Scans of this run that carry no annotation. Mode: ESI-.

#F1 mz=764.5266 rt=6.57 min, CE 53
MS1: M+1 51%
<msms>
  <Peak mz="91.9911" intensity="100"/>
  <Peak mz="78.9594" intensity="60"/>
  <Peak mz="764.5325" intensity="37"/>
  <Peak mz="488.4814" intensity="17"/>
  <Peak mz="559.5509" intensity="15"/>
  <Peak mz="116.9769" intensity="13"/>
  <Peak mz="78.0608" intensity="11"/>
  <Peak mz="79.9539" intensity="10"/>
  <Peak mz="65.8980" intensity="10"/>
</msms>

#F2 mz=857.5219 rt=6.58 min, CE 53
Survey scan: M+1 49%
<msms>
  <Peak mz="78.9594" intensity="100"/>
  <Peak mz="91.9912" intensity="37"/>
  <Peak mz="857.5275" intensity="12"/>
  <Peak mz="513.0103" intensity="9"/>
  <Peak mz="218.2531" intensity="8"/>
  <Peak mz="133.9612" intensity="8"/>
  <Peak mz="73.9636" intensity="7"/>
</msms>

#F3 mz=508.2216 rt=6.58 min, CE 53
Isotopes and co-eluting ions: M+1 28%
<msms>
  <Peak mz="79.9577" intensity="100"/>
  <Peak mz="91.9888" intensity="59"/>
  <Peak mz="508.2218" intensity="24"/>
  <Peak mz="91.9950" intensity="23"/>
  <Peak mz="245.8976" intensity="13"/>
  <Peak mz="427.5212" intensity="13"/>
  <Peak mz="266.0378" intensity="12"/>
  <Peak mz="157.0911" intensity="12"/>
</msms>

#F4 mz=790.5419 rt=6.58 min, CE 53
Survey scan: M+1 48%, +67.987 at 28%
<msms>
  <Peak mz="78.9596" intensity="100"/>
  <Peak mz="91.9901" intensity="39"/>
  <Peak mz="430.5203" intensity="35"/>
  <Peak mz="475.7981" intensity="30"/>
  <Peak mz="525.0802" intensity="28"/>
  <Peak mz="125.9396" intensity="26"/>
  <Peak mz="62.0187" intensity="25"/>
  <Peak mz="110.0910" intensity="22"/>
  <Peak mz="80.0880" intensity="22"/>
</msms>

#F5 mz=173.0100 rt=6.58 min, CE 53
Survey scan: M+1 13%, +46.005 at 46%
<msms>
  <Peak mz="107.8841" intensity="100"/>
  <Peak mz="63.0603" intensity="98"/>
  <Peak mz="105.8882" intensity="96"/>
  <Peak mz="68.0263" intensity="93"/>
</msms>

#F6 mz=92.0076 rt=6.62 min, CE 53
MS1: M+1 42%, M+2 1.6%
<msms>
  <Peak mz="54.4850" intensity="100"/>
  <Peak mz="80.2737" intensity="98"/>
  <Peak mz="52.1411" intensity="89"/>
</msms>

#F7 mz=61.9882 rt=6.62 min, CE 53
<msms>
  <Peak mz="61.9883" intensity="100"/>
</msms>

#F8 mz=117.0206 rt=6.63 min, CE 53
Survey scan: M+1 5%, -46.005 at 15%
<msms>
  <Peak mz="91.9891" intensity="100"/>
  <Peak mz="73.0298" intensity="79"/>
  <Peak mz="117.0207" intensity="32"/>
  <Peak mz="68.9284" intensity="22"/>
  <Peak mz="82.9912" intensity="18"/>
</msms>

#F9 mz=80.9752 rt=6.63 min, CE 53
<msms>
  <Peak mz="72.2407" intensity="100"/>
  <Peak mz="63.6447" intensity="84"/>
  <Peak mz="63.2400" intensity="77"/>
  <Peak mz="55.6541" intensity="72"/>
  <Peak mz="51.4778" intensity="69"/>
</msms>

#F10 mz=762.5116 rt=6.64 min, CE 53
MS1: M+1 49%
<msms>
  <Peak mz="91.9892" intensity="100"/>
  <Peak mz="78.9595" intensity="61"/>
  <Peak mz="293.8613" intensity="24"/>
  <Peak mz="249.2546" intensity="21"/>
  <Peak mz="156.1316" intensity="21"/>
  <Peak mz="249.2798" intensity="20"/>
  <Peak mz="105.9086" intensity="20"/>
  <Peak mz="99.0333" intensity="18"/>
</msms>

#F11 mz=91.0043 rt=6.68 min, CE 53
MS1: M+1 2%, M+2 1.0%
<msms>
  <Peak mz="82.3581" intensity="100"/>
  <Peak mz="62.3313" intensity="97"/>
  <Peak mz="55.9138" intensity="89"/>
</msms>

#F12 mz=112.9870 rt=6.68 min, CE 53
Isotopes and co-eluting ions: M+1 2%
<msms>
  <Peak mz="68.9958" intensity="100"/>
  <Peak mz="112.9875" intensity="4"/>
</msms>

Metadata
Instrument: Thermo Q Exactive Orbitrap
Run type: pooled QC
This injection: chromatography: HILIC; Merck SeQuant ZIC-HILIC (150 x 2.1 mm, 5 µm); material: Duodenum; treatment group: Quality Control; sample source: Quality Control
Study: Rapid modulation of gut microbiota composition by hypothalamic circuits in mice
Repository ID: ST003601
